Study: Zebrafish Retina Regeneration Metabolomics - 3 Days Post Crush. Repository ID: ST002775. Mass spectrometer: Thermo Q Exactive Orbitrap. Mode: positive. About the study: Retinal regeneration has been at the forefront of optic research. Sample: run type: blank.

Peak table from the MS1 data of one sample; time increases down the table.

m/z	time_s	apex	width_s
286.849	297	6.7e4	39
280.850	297	4.2e4	35
299.257	297	3.0e4	19
143.070	297	2.6e4	18
156.102	297	2.5e4	43
252.967	298	8.2e4	14
103.087	298	4.7e4	74
285.849	298	3.2e4	19
214.004	299	6.6e4	71
223.938	299	3.2e4	19
182.086	299	3.2e4	16
210.170	299	2.6e4	50
99.044	299	2.3e4	12
209.102	300	4.2e4	65
94.065	300	2.9e4	41
152.948	301	5.4e4	81
284.848	301	5.1e4	35
199.096	301	3.7e4	64
243.941	301	2.8e4	14
158.081	301	2.7e4	20
99.056	301	2.5e4	8
128.068	302	4.5e4	46
125.032	302	3.3e4	35
492.854	302	2.5e4	22
167.143	302	2.5e4	37
242.972	304	3.9e4	27
97.065	304	3.0e4	17
288.224	304	2.5e4	24
389.895	305	3.6e4	50
137.096	305	2.8e4	7
156.102	306	2.9e4	19
544.800	306	2.4e4	12
140.107	306	2.2e4	9
484.834	307	4.5e4	42
279.902	307	4.2e4	89
131.070	307	2.7e4	44
125.071	307	2.1e4	9
202.143	308	3.2e4	81
144.138	308	3.1e4	26
142.086	308	2.5e4	8
185.117	310	6.7e4	142
506.816	310	3.9e4	38
403.305	310	2.9e4	12
299.257	310	2.7e4	12
145.122	310	2.4e4	20
123.100	310	2.4e4	9
279.272	310	2.2e4	6
407.115	311	5.0e4	46
283.849	311	4.4e4	32
414.877	311	3.2e4	20
184.889	311	3.0e4	43
438.828	311	2.0e4	6
127.075	312	5.5e4	83
280.899	312	3.1e4	28
152.070	312	2.8e4	26
162.058	312	2.7e4	8
624.235	312	2.5e4	7
364.900	312	2.3e4	10
291.925	313	4.8e4	47
154.946	313	2.8e4	41
189.069	313	2.7e4	27
443.867	314	2.8e4	37
224.149	315	2.9e4	19
90.110	316	3.9e4	82
140.118	316	2.7e4	20
170.957	316	2.6e4	14
154.134	317	5.5e4	55
166.963	317	5.2e4	46
208.039	317	5.1e4	23
176.959	317	5.0e4	50
84.960	317	4.6e4	32
228.038	317	4.3e4	15
89.098	317	3.1e4	71
135.956	317	2.7e4	16
140.126	317	2.5e4	18
234.170	318	6.8e4	24
356.908	318	6.8e4	20
129.139	318	4.1e4	17
86.097	318	4.0e4	84
134.091	318	3.8e4	48
180.123	318	2.5e4	19
194.989	319	3.7e4	44
204.123	319	2.9e4	30
220.996	319	2.6e4	19
128.143	319	2.0e4	13
145.086	319	2.0e4	8
147.168	320	5.7e4	22
143.070	320	3.2e4	27
103.039	320	3.0e4	26
190.107	320	2.0e4	9
128.071	321	7.4e4	58
80.050	321	3.3e4	124
374.881	321	3.0e4	15
159.970	321	2.8e4	5
120.957	321	2.5e4	10
158.012	321	2.3e4	10
145.954	321	2.1e4	8
143.997	322	4.3e4	51
175.001	322	4.3e4	16
188.944	322	2.6e4	5
89.079	322	2.2e4	8
252.922	323	8.0e4	19
238.907	323	5.5e4	17
207.989	323	4.6e4	29
160.985	323	3.8e4	10
247.957	323	3.6e4	14
226.012	323	3.0e4	21
111.053	323	2.6e4	16
240.902	323	2.6e4	10
159.065	323	2.2e4	10
130.123	323	2.0e4	6
308.889	324	4.6e4	19
120.982	324	2.7e4	14
142.948	324	2.6e4	10
226.210	324	2.5e4	22
173.117	325	5.0e4	188
322.905	325	3.4e4	19
254.918	325	3.1e4	13
110.060	325	2.6e4	21
185.117	326	6.1e4	12
198.956	326	5.8e4	21
266.938	326	3.8e4	36
442.869	326	3.2e4	7
138.055	326	3.0e4	23
209.102	326	2.5e4	4
126.101	327	3.4e4	30
212.149	327	3.2e4	18
388.897	327	3.0e4	13
138.125	327	2.3e4	5
235.128	328	2.5e4	7
242.925	329	4.7e4	41
424.896	329	3.9e4	20
504.846	330	7.0e4	13
566.888	330	4.6e4	5
264.928	330	4.5e4	13
572.833	330	3.2e4	5
270.977	331	5.6e4	14
115.131	331	3.9e4	94
95.086	331	3.5e4	102
370.924	331	3.4e4	19
438.912	331	2.5e4	12
128.953	333	7.6e4	36
512.916	333	4.1e4	6
582.823	333	3.2e4	9
161.092	333	2.5e4	9
308.954	334	6.9e4	9
514.836	334	5.1e4	41
256.961	334	4.6e4	8
254.982	334	4.3e4	6
269.957	334	3.5e4	22
215.125	334	3.3e4	48
237.184	334	2.9e4	34
182.138	334	2.8e4	37
141.066	335	8.0e4	10
283.224	335	5.4e4	75
268.961	335	3.9e4	5
179.091	335	3.6e4	28
272.956	335	3.3e4	6
99.044	335	3.3e4	31
142.086	335	2.8e4	7
71.086	335	2.4e4	10
96.045	335	2.1e4	9
120.987	336	8.1e4	10
414.877	336	5.0e4	8
376.892	336	4.5e4	4
189.123	336	4.1e4	4
103.095	336	3.5e4	22
174.112	336	3.2e4	101
506.816	337	5.5e4	6
378.862	337	3.9e4	68
184.889	337	3.8e4	22
176.128	337	3.2e4	5
484.834	338	5.3e4	16
374.885	338	4.4e4	8
115.088	338	3.4e4	13
288.224	338	3.4e4	19
137.106	338	3.2e4	58
108.045	338	2.8e4	5
254.183	338	2.4e4	12
376.305	338	2.4e4	7
164.930	339	6.2e4	14
123.080	339	5.2e4	12
136.982	339	4.3e4	12
69.070	339	3.3e4	118
277.910	339	3.3e4	9
198.185	339	3.2e4	18
97.065	339	3.0e4	19
195.174	339	3.0e4	16
221.138	339	2.6e4	14
174.084	339	2.5e4	10
110.060	339	2.5e4	8
279.902	340	6.7e4	18
280.899	340	4.6e4	14
438.828	340	2.9e4	12
170.128	340	2.7e4	10
350.326	341	3.6e4	22
81.018	341	3.2e4	30
156.102	342	2.8e4	18
150.076	343	5.2e4	137
157.097	343	3.7e4	8
